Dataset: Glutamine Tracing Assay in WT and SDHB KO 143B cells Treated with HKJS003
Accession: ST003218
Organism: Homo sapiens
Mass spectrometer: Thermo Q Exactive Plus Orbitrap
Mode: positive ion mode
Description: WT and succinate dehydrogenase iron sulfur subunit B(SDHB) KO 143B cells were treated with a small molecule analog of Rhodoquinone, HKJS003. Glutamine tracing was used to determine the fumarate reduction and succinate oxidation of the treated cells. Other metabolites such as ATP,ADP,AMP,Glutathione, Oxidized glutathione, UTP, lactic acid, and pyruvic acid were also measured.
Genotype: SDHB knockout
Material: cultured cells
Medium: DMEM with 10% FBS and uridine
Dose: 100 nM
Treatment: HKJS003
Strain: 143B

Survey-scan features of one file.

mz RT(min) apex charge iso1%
104.107 0.34 7.7e5 - -
104.107 0.51 1.1e6 - -
74.097 0.76 5.0e6 - -
88.076 0.81 2.9e6 - -
74.097 1.07 4.7e6 - -
104.107 1.10 9.0e5 - -
74.097 1.15 5.0e6 - -
74.097 1.22 5.2e6 - -
157.170 1.27 2.3e6 1 10
88.076 1.42 3.1e6 - -
104.107 1.42 6.9e5 - -
339.290 1.88 2.1e6 1 21
385.274 1.88 9.7e5 1 27
838.560 1.88 7.6e5 1 55
663.454 1.95 1.3e6 1 41
680.481 1.95 8.9e5 1 50
724.528 1.95 7.3e5 1 39
391.284 1.98 6.8e6 1 25
149.023 1.98 2.3e6 1 9
436.342 1.98 1.6e6 1 30
830.569 1.98 6.9e5 1 54
808.585 2.00 4.9e6 1 49
832.585 2.00 2.6e6 1 56
792.589 2.00 1.9e6 1 52
834.599 2.00 1.7e6 1 51
820.620 2.00 7.7e5 1 50
818.605 2.00 6.9e5 1 47
782.569 2.02 3.7e6 1 46
806.569 2.02 2.6e6 1 57
780.554 2.02 1.1e6 1 54
766.574 2.02 1.1e6 1 52
836.615 2.02 9.1e5 1 48
87.400 2.02 7.2e5 1 7
786.600 2.05 1.5e7 1 48
732.554 2.05 1.4e7 1 44
758.570 2.05 1.3e7 1 46
784.585 2.05 5.8e6 1 47
768.588 2.05 3.7e6 1 49
810.599 2.05 3.0e6 1 44
794.604 2.05 2.7e6 1 47
730.539 2.05 2.3e6 1 47
704.523 2.05 1.8e6 1 49
770.604 2.05 1.8e6 1 50
393.286 2.05 1.7e6 1 20
796.620 2.05 1.5e6 1 53
756.554 2.05 1.5e6 1 51
764.597 2.05 1.2e6 1 39
736.567 2.05 1.0e6 1 37
716.558 2.05 9.7e5 1 44
744.554 2.05 9.0e5 1 41
536.166 2.05 8.9e5 1 42
773.625 2.05 8.6e5 - -
376.259 2.05 7.4e5 1 25
718.539 2.05 6.7e5 1 43
678.507 2.05 6.5e5 1 39
760.585 2.07 2.0e7 1 45
718.574 2.07 5.2e6 1 42
744.590 2.07 3.4e6 1 43
706.538 2.07 2.3e6 1 45
746.569 2.07 1.9e6 1 45
772.585 2.07 1.6e6 1 46
84.509 2.07 9.5e5 1 8
354.091 2.07 9.4e5 1 22
692.559 2.07 9.1e5 1 47
81.395 2.07 6.7e5 - -
610.184 2.10 7.1e5 1 58
746.605 2.12 6.0e6 1 47
772.621 2.12 1.9e6 - -
431.095 2.12 1.2e6 1 29
184.073 2.12 7.5e5 - -
331.227 2.12 7.5e5 1 22
774.598 2.12 6.6e5 1 44
343.227 2.14 6.6e5 1 29
789.616 2.17 1.1e6 - -
701.559 2.17 8.3e5 1 45
269.165 2.19 1.4e6 1 21
331.205 2.19 9.4e5 1 20
703.575 2.22 3.7e6 1 42
524.372 2.24 2.1e6 1 31
221.154 2.24 1.4e6 1 17
426.358 2.24 6.9e5 1 25
335.106 2.26 2.3e7 1 19
160.043 2.26 2.3e7 1 6
176.071 2.26 1.3e7 1 11
380.164 2.26 1.1e7 1 19
522.356 2.26 3.5e6 1 30
114.037 2.26 2.0e6 1 7
357.088 2.26 1.0e6 1 17
774.635 2.26 9.9e5 1 44
434.339 2.26 9.7e5 1 22
508.376 2.26 8.5e5 1 26
352.132 2.26 8.0e5 1 19
510.392 2.26 7.8e5 1 34
258.279 2.26 7.4e5 1 19
400.342 2.26 6.8e5 1 27
496.340 2.31 4.3e6 1 25
273.091 2.34 4.9e6 1 19
482.360 2.34 2.1e6 1 27
309.127 2.34 2.1e6 1 15
230.248 2.34 1.1e6 1 14
371.327 2.34 7.2e5 1 23
300.290 2.36 2.3e6 1 20
282.279 2.38 1.0e6 1 20
343.295 2.41 1.8e6 1 18
176.074 2.50 6.6e5 - -
239.149 2.53 8.0e5 - -
568.298 2.55 1.2e7 1 39
118.087 2.60 6.4e6 - -
160.076 2.67 1.2e7 1 11
88.076 2.67 2.9e6 - -
171.113 2.67 1.6e6 - -
114.092 2.67 7.3e5 1 6
74.097 2.75 4.9e6 - -
246.076 2.80 8.9e5 1 13
74.097 2.82 4.9e6 - -
104.107 2.82 7.4e5 - -
88.076 2.84 2.9e6 - -
298.097 3.06 4.5e6 1 9
181.108 3.11 7.3e5 1 9
79.022 3.14 2.0e6 - -
174.055 3.16 1.4e6 1 10
88.076 3.23 2.9e6 - -
279.091 3.23 1.1e6 1 15
79.022 3.28 8.8e6 1 2
123.056 3.31 2.1e7 1 6
118.087 3.36 5.9e6 - -
167.093 3.40 1.9e7 1 8
178.123 3.50 1.2e7 1 13
263.096 3.50 1.1e6 1 11
456.126 3.53 2.0e6 1 21
74.097 3.55 4.6e6 - -
158.154 3.70 2.8e6 - -
118.087 3.75 6.0e6 - -
124.040 3.77 9.5e5 1 11
158.154 3.82 2.9e6 - -
124.040 3.84 1.4e6 1 7
170.081 3.87 6.4e7 1 9
74.097 3.87 4.7e6 - -
152.071 3.89 8.0e6 1 8
271.075 3.89 3.1e6 1 12
104.107 3.89 1.8e6 1 6
134.060 3.89 1.5e6 - -
86.097 3.89 9.0e5 - -
88.076 3.94 3.0e6 - -
168.066 3.96 1.6e6 1 10
150.055 3.96 1.5e6 1 8
232.154 4.08 5.9e6 1 14
234.161 4.08 4.7e6 1 11
236.168 4.11 1.5e6 1 8
74.097 4.13 4.5e6 - -
335.106 4.23 1.0e6 1 17
268.104 4.25 3.6e6 1 10
372.243 4.25 7.7e5 1 27
79.022 4.28 6.9e5 - -
222.116 4.35 3.6e6 1 10
74.097 4.40 4.7e6 - -
118.087 4.42 6.4e6 - -
88.076 4.42 2.9e6 - -
220.118 4.50 8.9e7 1 10
242.100 4.50 1.3e7 1 9
202.107 4.52 2.8e6 1 10
184.097 4.52 1.2e6 1 11
152.071 4.54 7.1e5 1 9
170.081 4.57 2.5e6 1 10
136.062 4.59 2.6e6 1 7
198.087 4.62 4.0e6 1 10
158.154 4.64 2.6e6 - -
353.116 4.66 1.3e6 1 18
104.107 4.71 9.2e5 1 8
136.048 4.73 1.9e6 1 5
227.125 4.73 1.2e6 1 9
114.067 4.76 6.5e7 1 5
115.064 4.76 7.2e5 - -
218.139 4.78 2.3e6 1 12
86.061 4.83 7.5e5 - -
166.092 4.85 1.1e6 - -
131.049 4.88 1.4e6 1 10
166.086 4.90 2.0e8 1 10
120.081 4.90 1.4e8 1 0
103.055 4.90 8.4e6 1 9
144.081 4.90 4.4e6 1 13
118.065 4.90 3.8e6 1 9
149.060 4.90 1.9e6 1 11
190.086 4.90 1.7e6 1 15
107.050 4.90 1.4e6 1 9
207.113 4.90 1.1e6 1 13
167.084 4.90 1.0e6 1 9
91.055 4.90 8.6e5 - -
121.084 4.92 1.2e7 1 4
234.077 4.92 4.7e6 - -
74.097 4.95 5.1e6 - -
171.113 4.95 2.3e6 - -
250.051 4.95 1.1e6 - -
120.085 4.95 6.5e5 - -
88.076 4.97 3.3e6 - -
139.098 4.97 1.0e6 - -
158.118 4.97 6.6e5 - -
210.050 5.00 9.5e5 1 12
141.066 5.04 9.2e5 - -
139.098 5.09 2.2e6 1 7
112.051 5.09 1.8e6 - -
220.118 5.16 1.8e6 1 10
154.990 5.16 1.1e6 - -
86.097 5.19 2.2e6 - -
112.051 5.24 2.7e6 - -
113.048 5.24 1.3e6 1 5
74.097 5.26 5.5e6 - -
87.094 5.26 1.2e6 - -
228.098 5.31 9.1e5 1 11
209.092 5.33 1.6e6 1 12
113.108 5.33 8.1e5 - -
171.113 5.36 2.4e6 - -
104.071 5.36 8.7e5 - -
86.097 5.38 5.0e7 1 0
87.100 5.38 2.9e6 - -
132.106 5.38 1.2e6 - -
87.094 5.40 5.6e6 - -
173.129 5.40 1.3e6 1 9
221.092 5.40 9.7e5 1 12
132.097 5.43 9.8e5 - -
132.107 5.43 9.7e5 - -
124.087 5.45 8.1e5 1 7
104.107 5.47 6.6e5 - -
139.123 5.52 8.9e5 - -
168.090 5.55 5.7e6 1 1
264.064 5.55 8.2e5 1 5
226.108 5.57 1.2e7 1 3
248.090 5.57 6.7e6 1 4
89.055 5.57 1.4e6 - -
136.064 5.59 2.7e6 - -
190.074 5.59 9.7e5 - -
113.108 5.62 1.4e6 - -
141.066 5.62 1.3e6 - -
133.032 5.62 1.0e6 - -
204.123 5.64 2.7e7 1 10
104.053 5.64 6.6e5 - -
139.123 5.67 1.3e6 - -
137.046 5.67 7.4e5 - -
86.097 5.69 8.2e7 1 6
123.056 5.69 8.5e5 - -
132.102 5.71 1.5e8 1 7
133.099 5.71 2.0e7 1 7
87.094 5.71 1.1e7 1 6
104.107 5.71 8.5e5 - -
130.087 5.71 7.8e5 - -
118.087 5.81 1.1e8 1 6
104.053 5.81 6.4e6 1 4
166.086 5.81 2.3e6 - -
139.123 5.81 1.8e6 - -
220.118 5.81 1.6e6 - -
111.092 5.81 8.8e5 - -
72.081 5.81 7.2e5 - -
150.058 5.83 6.4e7 1 0
133.032 5.83 2.2e7 1 6
74.097 5.83 7.4e6 1 5
151.062 5.83 3.6e6 1 7
102.055 5.83 1.2e6 1 6
151.055 5.83 9.6e5 - -
87.027 5.83 6.7e5 - -
188.071 5.86 2.3e7 1 12
205.097 5.86 2.1e7 1 12
88.076 5.86 3.5e6 - -
146.060 5.86 1.0e6 1 13
227.079 5.86 9.1e5 1 10
249.061 5.86 8.2e5 - -
130.159 5.88 1.0e7 1 9
133.105 5.88 3.2e6 - -
196.098 5.88 2.2e6 1 3
136.064 5.88 1.5e6 - -
218.080 5.90 1.2e6 - -
250.051 5.90 8.2e5 1 8
113.108 5.93 2.2e6 - -
72.081 5.93 7.0e5 - -
133.099 5.95 1.8e6 - -
74.097 6.00 7.8e6 - -
139.050 6.02 3.3e6 1 7
113.108 6.10 2.6e6 - -
72.081 6.10 8.3e5 - -
111.092 6.10 7.6e5 - -
266.075 6.12 9.4e5 1 10
112.051 6.14 1.6e6 1 5
244.093 6.14 6.6e5 1 13
74.097 6.17 9.0e6 - -
282.120 6.17 7.9e5 1 15
158.154 6.19 2.0e6 - -
128.954 6.22 7.7e5 - -
74.097 6.24 8.9e6 - -
113.108 6.29 2.9e6 - -
118.087 6.31 1.4e7 - -
72.081 6.31 3.2e6 - -
123.041 6.31 7.1e5 - -
74.097 6.34 1.1e7 1 5
139.123 6.34 3.1e6 - -
104.071 6.34 1.5e6 - -
73.085 6.41 9.2e5 - -
113.108 6.43 3.7e6 - -
104.071 6.43 1.7e6 1 5
146.165 6.43 1.1e6 - -
203.139 6.43 7.7e5 1 9
119.083 6.46 3.2e6 1 6
73.085 6.46 1.2e6 - -
115.123 6.46 7.2e5 - -
162.050 6.48 1.1e6 - -
130.086 6.51 1.6e6 1 7
159.113 6.51 8.2e5 1 11
96.081 6.51 6.8e5 - -
118.087 6.53 9.0e7 1 6
72.081 6.53 3.2e7 1 0
119.084 6.53 4.5e6 1 4
73.078 6.53 2.0e6 - -
73.085 6.55 1.7e6 - -
86.097 6.55 1.6e6 - -
104.107 6.58 9.8e5 - -
117.068 6.63 1.3e6 - -
90.092 6.63 6.7e5 - -
306.081 6.65 8.2e5 1 12
130.159 6.67 6.7e6 - -
75.076 6.67 1.3e6 - -
119.081 6.67 1.0e6 - -
146.165 6.70 1.3e6 - -
115.123 6.70 7.4e5 - -
70.066 6.72 4.1e6 - -
86.097 6.75 1.5e6 - -
72.081 6.77 2.7e6 - -
91.055 6.77 1.1e6 - -
116.071 6.79 1.2e8 1 4
121.088 6.79 5.0e7 1 0
122.085 6.79 3.6e7 - -
117.068 6.79 7.3e6 1 7
117.074 6.79 6.7e6 1 14
70.066 6.79 6.2e6 1 7
74.079 6.79 4.1e6 - -
75.076 6.79 3.2e6 - -
120.084 6.79 2.3e6 - -
120.078 6.79 1.6e6 - -
146.165 6.79 1.5e6 - -
100.113 6.79 7.4e5 1 10
157.134 6.79 7.1e5 - -
250.051 6.82 1.4e6 - -
182.081 6.84 4.5e7 1 10
136.076 6.84 1.2e7 1 8
165.055 6.84 1.0e7 1 11
123.044 6.84 4.4e6 1 10
95.050 6.84 7.1e5 - -
74.097 6.86 1.2e7 - -
119.049 6.86 2.3e6 1 11
147.044 6.86 2.2e6 1 10
91.055 6.86 1.3e6 1 11
158.093 6.86 7.4e5 - -
170.093 6.89 8.0e6 1 8
234.077 6.89 2.9e6 1 9
139.123 6.91 3.6e6 1 9
226.045 6.91 2.0e6 - -
111.092 6.91 9.5e5 - -
114.092 6.91 7.2e5 - -
74.097 6.94 1.3e7 - -
118.087 6.94 9.7e6 - -
113.108 6.94 4.0e6 1 8
146.165 6.94 1.4e6 1 9
100.113 6.94 7.4e5 - -
210.197 6.96 1.7e6 - -
88.076 6.98 3.5e6 - -
86.097 6.98 1.1e6 - -
122.081 6.98 9.7e5 1 5
123.041 6.98 7.7e5 - -
128.071 7.01 2.5e6 1 7
96.081 7.01 6.9e5 - -
111.092 7.06 9.4e5 - -
123.041 7.08 8.7e5 - -
74.097 7.15 1.3e7 1 5
116.071 7.18 6.6e5 - -
162.113 7.20 4.2e7 1 8
88.076 7.20 3.4e6 - -
72.081 7.20 1.8e6 - -
111.092 7.20 9.9e5 - -
115.123 7.20 9.0e5 1 9
114.092 7.20 7.3e5 - -
146.118 7.23 5.5e6 1 8
139.123 7.23 3.3e6 - -
160.133 7.23 1.1e6 1 9
173.092 7.27 9.0e5 1 8
144.102 7.27 7.6e5 1 8
74.097 7.30 1.4e7 - -
175.108 7.32 2.2e6 1 8
111.092 7.32 8.6e5 - -
96.081 7.32 6.6e5 - -
188.035 7.35 1.5e6 1 5
166.053 7.39 1.1e7 1 6
149.027 7.39 1.2e6 1 7
269.040 7.44 7.9e5 1 8
247.058 7.47 4.9e6 1 7
72.081 7.47 1.5e6 - -
74.097 7.49 1.1e7 - -
168.077 7.49 1.1e6 1 10
713.067 7.71 3.2e6 1 8
711.070 7.71 2.6e6 1 10
338.050 7.71 1.7e6 - -
446.054 7.71 1.5e6 - -
499.057 7.71 1.4e6 - -
709.073 7.71 1.4e6 1 8
